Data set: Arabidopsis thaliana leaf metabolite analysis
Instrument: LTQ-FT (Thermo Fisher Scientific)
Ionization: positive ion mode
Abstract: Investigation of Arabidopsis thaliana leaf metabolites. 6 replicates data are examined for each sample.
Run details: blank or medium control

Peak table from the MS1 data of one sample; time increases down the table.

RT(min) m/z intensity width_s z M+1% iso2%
29.63 236.184 2.5e4 11 - - -
29.65 309.999 4.4e4 7 - - -
29.69 235.181 1.5e5 4 - - -
29.69 380.032 2.9e4 94 - - -
29.76 235.182 3.0e4 10 - - -
29.80 235.180 1.6e5 32 1 16 -
29.96 309.998 5.7e4 8 - - -
29.99 311.995 2.2e4 30 - - -
30.00 236.184 3.1e4 12 - - -
30.06 235.180 1.6e5 15 - - -
30.11 236.185 2.2e4 6 - - -
30.17 378.035 8.1e4 171 - - -
30.26 235.181 1.5e5 30 - - -
30.31 236.184 2.6e4 5 - - -
30.45 309.999 5.8e4 5 - - -
30.48 236.184 2.7e4 12 - - -
30.60 236.184 2.6e4 13 - - -
30.60 380.032 2.6e4 23 - - -
30.69 235.181 1.6e5 7 - - -
30.77 309.998 5.1e4 11 - - -
30.80 235.180 1.5e5 11 1 16 -
30.80 308.001 4.9e4 5 - - -
30.82 311.995 2.2e4 40 - - -
30.83 235.181 1.3e5 4 - - -
30.94 308.002 4.1e4 6 - - -
31.02 235.180 1.5e5 12 - - -
31.05 249.206 2.1e4 13 - - -
31.08 235.182 2.8e4 4 - - -
31.14 235.181 1.5e5 17 - - -
31.20 311.995 2.0e4 15 - - -
31.22 308.001 4.5e4 6 - - -
31.34 309.998 5.7e4 5 1 20 -
31.37 236.184 3.1e4 44 - - -
31.43 309.999 5.4e4 6 - - -
31.46 235.181 1.7e5 18 - - -
31.65 309.998 6.2e4 18 - - -
31.65 236.184 2.8e4 24 - - -
31.66 378.035 7.6e4 51 1 18 -
31.82 309.998 5.8e4 17 - - -
31.83 235.180 1.6e5 18 - - -
31.83 311.995 2.2e4 40 - - -
31.86 235.181 1.3e5 7 - - -
31.96 235.180 1.5e5 9 1 19 -
32.03 235.181 1.5e5 10 1 15 -
32.05 308.001 4.6e4 5 - - -
32.09 235.181 1.4e5 4 - - -
32.19 309.999 5.2e4 6 - - -
32.19 380.032 2.9e4 121 - - -
32.22 235.180 1.5e5 7 - - -
32.22 311.995 2.2e4 42 - - -
32.23 308.002 4.4e4 5 - - -
32.29 235.181 1.5e5 6 - - -
32.42 235.180 1.4e5 6 - - -
32.48 309.998 6.0e4 50 - - -
32.57 235.181 1.3e5 4 - - -
32.57 235.182 2.8e4 6 - - -
32.65 235.180 1.6e5 17 - - -
32.74 235.181 1.5e5 18 - - -
32.76 309.999 4.9e4 7 - - -
32.85 235.181 1.5e5 5 - - -
32.85 235.182 3.0e4 7 - - -
32.94 236.184 2.7e4 30 - - -
33.05 235.180 1.7e5 12 1 16 -
33.08 235.181 1.5e5 4 1 17 -
33.08 235.183 3.0e4 6 - - -
33.12 376.039 8.8e4 5 - - -
33.12 378.035 8.5e4 101 - - -
33.12 309.998 6.1e4 25 1 18 34
33.12 236.184 2.9e4 7 - - -
33.17 235.181 1.6e5 12 - - -
33.19 309.999 5.2e4 6 - - -
33.26 236.184 2.5e4 16 - - -
33.39 308.002 4.8e4 4 - - -
33.51 236.184 2.7e4 13 - - -
33.54 309.999 4.4e4 6 - - -
33.57 235.180 1.6e5 21 - - -
33.59 308.001 6.2e4 4 - - -
33.60 235.181 1.4e5 4 - - -
33.69 235.180 1.6e5 14 1 16 -
33.77 309.998 7.0e4 16 - - -
33.80 309.999 4.6e4 6 - - -
33.94 309.998 6.5e4 9 - - -
33.94 311.995 2.2e4 24 - - -
33.95 235.181 1.4e5 4 - - -
34.02 235.180 1.6e5 10 - - -
34.03 309.998 6.3e4 6 - - -
34.06 235.181 1.7e5 11 1 16 -
34.12 309.998 7.1e4 6 1 13 -
34.12 378.036 6.9e4 5 - - -
34.26 236.184 2.3e4 4 - - -
34.32 236.184 2.6e4 8 - - -
34.32 311.995 2.2e4 8 - - -
34.40 309.999 5.4e4 7 - - -
34.41 235.181 1.6e5 20 1 15 -
34.41 311.995 2.1e4 16 - - -
34.44 235.181 1.5e5 4 1 17 -
34.49 309.998 7.1e4 24 - - -
34.60 235.181 1.6e5 9 1 17 -
34.60 309.998 5.6e4 7 - - -
34.69 235.180 1.6e5 11 - - -
34.69 378.035 8.7e4 102 - - -
34.77 309.998 6.2e4 17 - - -
34.81 309.998 5.4e4 11 - - -
34.86 1124.626 2.5e4 155 - - -
34.95 236.184 3.0e4 28 - - -
34.98 311.995 2.2e4 11 - - -
35.00 235.181 1.7e5 25 - - -
35.23 235.180 1.6e5 17 1 18 -
35.27 235.181 1.5e5 4 1 19 -
35.27 235.183 3.2e4 6 - - -
35.30 236.184 2.8e4 9 - - -
35.45 235.180 1.7e5 11 - - -
35.50 311.995 2.4e4 58 - - -
35.56 235.181 1.6e5 12 1 16 -
35.61 309.999 4.7e4 6 - - -
35.73 235.180 1.6e5 8 1 14 -
35.79 235.181 1.6e5 5 1 20 -
35.81 309.998 6.2e4 18 - - -
35.81 308.002 5.6e4 4 - - -
35.81 811.919 2.4e4 20 - - -
35.96 309.999 5.2e4 6 - - -
35.99 235.181 1.8e5 20 1 16 -
35.99 309.998 7.6e4 33 - - -
35.99 380.032 3.0e4 146 - - -
36.02 308.001 6.0e4 5 - - -
36.19 235.181 1.7e5 9 - - -
36.22 378.036 6.5e4 5 - - -
36.28 235.181 1.7e5 15 - - -
36.30 309.999 5.6e4 9 - - -
36.30 308.001 5.5e4 5 - - -
36.39 235.181 1.4e5 6 1 21 -
36.45 311.995 2.3e4 13 - - -
36.48 235.181 1.8e5 6 - - -
36.54 309.998 7.1e4 20 - - -
36.54 308.002 7.0e4 5 - - -
36.62 235.181 1.5e5 6 1 20 -
36.65 235.181 1.8e5 9 - - -
36.73 308.001 7.5e4 6 - - -
36.74 235.180 1.7e5 14 - - -
36.77 235.181 1.6e5 8 1 21 -
36.89 235.181 1.3e5 5 - - -
36.94 235.180 2.0e5 9 - - -
37.02 378.035 9.6e4 301 - - -
37.02 311.995 2.2e4 33 - - -
37.03 810.414 1.4e5 1773 - - -
37.11 235.181 1.8e5 10 1 18 -
37.20 235.181 1.8e5 10 1 16 -
37.20 309.998 8.0e4 16 - - -
37.20 380.032 3.3e4 225 - - -
37.31 540.947 2.0e4 22 - - -
37.32 376.040 5.8e4 6 - - -
37.38 309.998 7.5e4 6 - - -
37.40 235.181 1.7e5 11 - - -
37.40 1139.651 2.7e4 10 - - -
37.48 810.916 1.2e5 1740 - - -
37.49 236.184 3.2e4 13 - - -
37.58 235.181 1.7e5 14 - - -
37.58 308.001 6.7e4 6 - - -
37.58 311.995 3.0e4 29 - - -
37.75 235.180 1.9e5 21 - - -
37.81 308.002 5.5e4 5 - - -
37.84 235.181 1.6e5 4 - - -
37.84 311.995 2.4e4 24 - - -
37.93 308.001 7.7e4 13 - - -
37.95 309.998 8.2e4 28 - - -
38.03 308.001 7.1e4 6 - - -
38.04 235.180 1.8e5 13 1 15 -
38.04 376.038 1.0e5 62 - - -
38.04 540.612 3.0e4 11 - - -
38.10 308.001 5.2e4 4 - - -
38.12 311.995 2.2e4 26 - - -
38.22 235.181 1.6e5 6 - - -
38.32 308.001 6.2e4 6 - - -
38.33 236.184 2.6e4 10 - - -
38.38 309.999 7.1e4 6 - - -
38.42 235.181 1.8e5 10 - - -
38.59 309.998 8.0e4 18 - - -
38.68 235.181 1.8e5 23 - - -
38.68 376.038 1.1e5 68 - - -
38.68 309.999 7.8e4 5 - - -
38.79 236.184 3.1e4 29 - - -
38.84 235.180 1.7e5 7 - - -
38.85 235.181 1.5e5 4 - - -
38.96 235.181 1.9e5 9 1 4 -
38.96 811.418 5.7e4 350 - - -
38.96 379.038 2.1e4 22 - - -
38.97 309.998 7.9e4 9 1 16 -
38.97 540.947 2.1e4 21 - - -
39.07 235.181 1.7e5 6 - - -
39.14 309.998 7.5e4 9 1 18 -
39.14 236.184 2.9e4 6 - - -
39.22 308.001 6.4e4 5 - - -
39.23 235.180 1.8e5 22 - - -
39.30 309.998 6.9e4 8 - - -
39.31 311.995 3.0e4 62 - - -
39.33 236.184 3.4e4 26 - - -
39.34 309.998 7.7e4 6 - - -
39.42 235.181 1.8e5 6 1 18 -
39.51 377.041 2.4e4 29 - - -
39.52 235.181 1.9e5 14 - - -
39.52 311.995 2.1e4 5 - - -
39.62 540.947 2.8e4 31 - - -
39.72 376.039 7.8e4 5 - - -
39.79 308.001 8.1e4 45 - - -
39.80 235.180 1.7e5 17 - - -
39.80 311.995 2.7e4 44 - - -
39.98 235.181 1.8e5 20 1 17 -
39.98 309.998 9.5e4 64 - - -
40.24 235.181 1.8e5 15 1 18 -
40.35 380.032 2.9e4 109 - - -
40.46 377.041 2.1e4 20 - - -
40.55 235.181 1.8e5 19 1 15 -
40.63 309.998 8.1e4 5 - - -
40.64 235.178 2.2e4 64 - - -
40.66 236.184 2.5e4 9 - - -
40.70 235.181 1.7e5 18 - - -
40.73 309.998 9.1e4 28 - - -
40.83 311.995 2.8e4 35 - - -
40.96 236.184 2.8e4 20 - - -
41.01 235.181 1.6e5 18 1 17 -
41.09 235.181 1.6e5 4 - - -
41.09 309.999 6.7e4 4 - - -
41.21 236.184 2.9e4 10 - - -
41.21 1139.651 2.0e4 29 1 42 -
41.22 376.039 6.8e4 4 - - -
41.28 235.181 1.7e5 19 - - -
41.28 309.998 7.7e4 11 - - -
41.39 235.181 1.5e5 4 1 19 -
41.39 235.182 3.4e4 4 - - -
41.45 308.001 8.1e4 43 - - -
41.47 540.947 2.2e4 21 - - -
41.53 236.184 2.6e4 5 - - -
41.54 311.995 2.5e4 9 - - -
41.58 235.181 1.8e5 12 - - -
41.58 309.998 7.1e4 3 - - -
41.65 235.182 3.8e4 8 - - -
41.67 235.181 1.8e5 18 1 18 -
41.67 376.039 8.0e4 5 - - -
41.76 309.998 6.4e4 3 - - -
41.85 235.181 1.5e5 4 - - -
41.85 380.032 3.3e4 42 - - -
41.90 309.998 6.2e4 5 - - -
41.94 309.998 8.5e4 20 - - -
41.94 236.184 2.9e4 17 - - -
42.02 235.181 1.6e5 13 - - -
42.20 236.184 2.7e4 17 - - -
42.28 308.001 8.5e4 17 - - -
42.29 235.181 1.8e5 12 - - -
42.31 540.612 3.5e4 7 - - -
42.31 311.995 3.0e4 62 - - -
42.40 235.180 1.6e5 20 1 15 -
42.51 235.181 1.5e5 4 - - -
42.58 309.998 8.7e4 25 - - -
42.65 235.181 1.5e5 6 - - -
42.68 235.180 1.6e5 6 1 16 -
42.80 308.002 6.6e4 5 - - -
42.84 235.181 1.7e5 17 - - -
42.86 309.998 8.1e4 7 - - -
42.95 235.181 1.3e5 6 - - -
43.04 236.184 2.7e4 15 - - -
43.16 308.002 6.1e4 5 - - -
43.18 271.188 3.9e4 8 - - -
43.33 236.184 2.7e4 26 - - -
43.40 308.001 6.0e4 5 - - -
43.42 235.181 1.6e5 30 - - -
43.58 540.947 2.8e4 27 - - -
43.67 308.001 6.9e4 4 - - -
43.78 235.181 1.6e5 27 - - -
43.84 236.184 2.9e4 15 - - -
43.87 308.001 9.3e4 14 - - -
43.90 308.001 8.5e4 7 1 19 104
43.98 235.181 1.7e5 11 - - -
44.10 235.181 1.3e5 4 1 24 -
44.16 309.998 1.1e5 10 - - -
44.16 236.184 3.2e4 6 - - -
44.36 235.181 1.8e5 4 - - -
44.36 311.995 3.7e4 24 - - -
44.42 235.181 1.6e5 17 1 22 -
44.42 309.998 9.1e4 22 - - -
44.49 954.613 5.0e4 4 - - -
44.56 607.266 2.5e4 5 - - -
44.63 308.001 8.7e4 5 - - -
44.68 235.181 1.2e5 5 - - -
44.71 309.999 7.7e4 8 - - -
44.72 235.181 1.7e5 13 - - -
44.79 1119.727 4.3e4 6 - - -
44.83 955.618 2.0e4 23 - - -
44.91 235.180 1.6e5 17 1 20 -
45.01 235.181 1.5e5 4 - - -
45.05 311.995 2.8e4 19 - - -
45.08 235.181 1.5e5 4 - - -
45.14 235.181 1.6e5 4 1 14 -
45.23 376.039 4.9e4 5 - - -
45.26 309.998 8.7e4 6 - - -
45.27 235.181 1.5e5 11 - - -
45.38 236.184 2.7e4 13 - - -
45.38 540.612 2.3e4 7 - - -
45.43 235.181 1.6e5 3 - - -
45.49 308.001 5.9e4 4 - - -
45.53 235.181 1.9e5 16 1 13 -
45.55 309.998 1.0e5 18 - - -
45.55 378.035 7.7e4 121 - - -
45.55 540.947 2.0e4 7 - - -
45.59 959.571 2.9e4 71 - - -
45.67 235.181 1.7e5 11 - - -
45.75 235.181 1.6e5 7 - - -
45.82 309.999 5.3e4 6 - - -
45.93 235.181 1.7e5 12 1 17 -
46.02 235.181 1.6e5 4 - - -
46.05 308.001 7.1e4 5 - - -
46.08 235.181 1.7e5 8 - - -
46.20 235.181 1.9e5 20 - - -
46.20 311.995 3.1e4 74 - - -
46.23 235.181 1.7e5 4 1 20 -
46.28 380.032 2.9e4 19 - - -
46.39 309.998 8.8e4 22 1 16 -
46.48 309.998 7.6e4 10 - - -
46.63 308.002 7.8e4 8 1 20 -
46.65 235.181 1.8e5 14 1 19 -
46.66 607.265 2.3e4 40 - - -
46.72 235.181 1.9e5 11 - - -
46.83 308.001 8.9e4 36 1 15 -
46.86 236.184 3.0e4 12 - - -
47.00 309.999 7.9e4 5 - - -
47.10 235.182 3.3e4 9 - - -
47.13 235.181 1.6e5 5 - - -
47.13 309.998 6.5e4 4 - - -
47.23 235.181 2.0e5 27 - - -
47.23 309.998 8.3e4 30 - - -
47.23 308.001 6.3e4 6 - - -
47.32 235.181 1.9e5 10 1 17 -
47.49 235.181 1.8e5 11 - - -
47.53 235.181 1.4e5 5 - - -
47.58 235.180 1.8e5 5 - - -
47.65 235.180 1.8e5 12 1 18 -
47.67 308.002 5.3e4 5 - - -
47.70 309.998 7.8e4 9 - - -
47.80 271.188 2.5e4 10 - - -
47.82 235.181 1.9e5 9 - - -
47.93 309.998 8.4e4 15 - - -
47.96 236.184 3.5e4 15 - - -
48.05 235.181 1.8e5 22 - - -
48.16 311.995 3.0e4 68 - - -
48.16 236.184 3.0e4 5 - - -
48.21 309.998 8.7e4 9 - - -
48.23 235.181 1.6e5 6 - - -
48.28 309.999 7.2e4 6 - - -
48.29 235.181 1.8e5 12 1 14 -
48.43 235.181 1.9e5 4 1 11 -
48.43 1140.656 2.4e4 20 - - -
48.53 235.180 1.8e5 4 1 21 -
48.63 236.184 2.4e4 8 - - -
48.64 271.188 2.2e4 78 - - -
48.70 235.181 1.8e5 14 1 17 -
48.81 376.039 5.5e4 5 - - -
48.82 235.181 1.7e5 6 - - -
48.91 235.181 2.0e5 9 1 5 -
48.91 308.001 8.7e4 25 - - -
48.96 236.184 3.1e4 29 - - -
49.16 235.181 1.7e5 13 - - -
49.17 309.998 8.1e4 6 - - -
49.24 235.181 2.0e5 8 - - -
49.26 309.999 6.9e4 4 - - -
49.37 235.181 1.8e5 6 1 5 -
49.39 308.002 7.5e4 6 - - -
49.43 235.181 1.7e5 3 - - -
49.49 309.998 7.6e4 5 - - -
49.49 236.184 3.2e4 16 - - -
49.63 235.180 1.8e5 7 - - -
49.63 309.998 1.0e5 6 - - -
49.80 309.998 7.8e4 5 - - -
49.80 376.040 4.7e4 7 - - -
49.89 235.181 1.9e5 15 - - -
49.93 235.181 1.9e5 9 - - -
50.10 235.181 2.0e5 9 - - -
50.10 308.001 7.2e4 5 - - -
50.10 311.995 3.5e4 40 - - -
50.18 235.181 2.1e5 4 - - -
50.22 311.995 3.4e4 9 - - -
50.27 235.180 1.8e5 6 - - -
50.34 308.002 8.3e4 5 - - -
50.39 236.184 3.5e4 29 - - -
50.40 309.998 1.1e5 20 - - -
50.40 1119.726 2.5e4 50 - - -
50.44 308.001 9.2e4 5 - - -
50.44 378.035 7.4e4 168 1 26 34
50.45 235.181 2.1e5 13 - - -
50.48 376.038 8.1e4 100 - - -
50.54 1255.533 2.1e4 40 1 54 -
50.75 235.181 2.0e5 27 - - -
50.83 235.181 1.7e5 4 1 19 -
50.89 1103.703 4.0e4 9 - - -
50.91 309.998 8.2e4 6 - - -
50.97 235.181 1.7e5 3 - - -
51.04 236.184 4.1e4 14 - - -
51.13 235.178 2.3e4 62 - - -
51.15 308.001 1.0e5 24 - - -
51.15 380.032 2.7e4 56 - - -
51.23 235.181 1.8e5 5 - - -
51.24 953.435 2.8e4 6 - - -
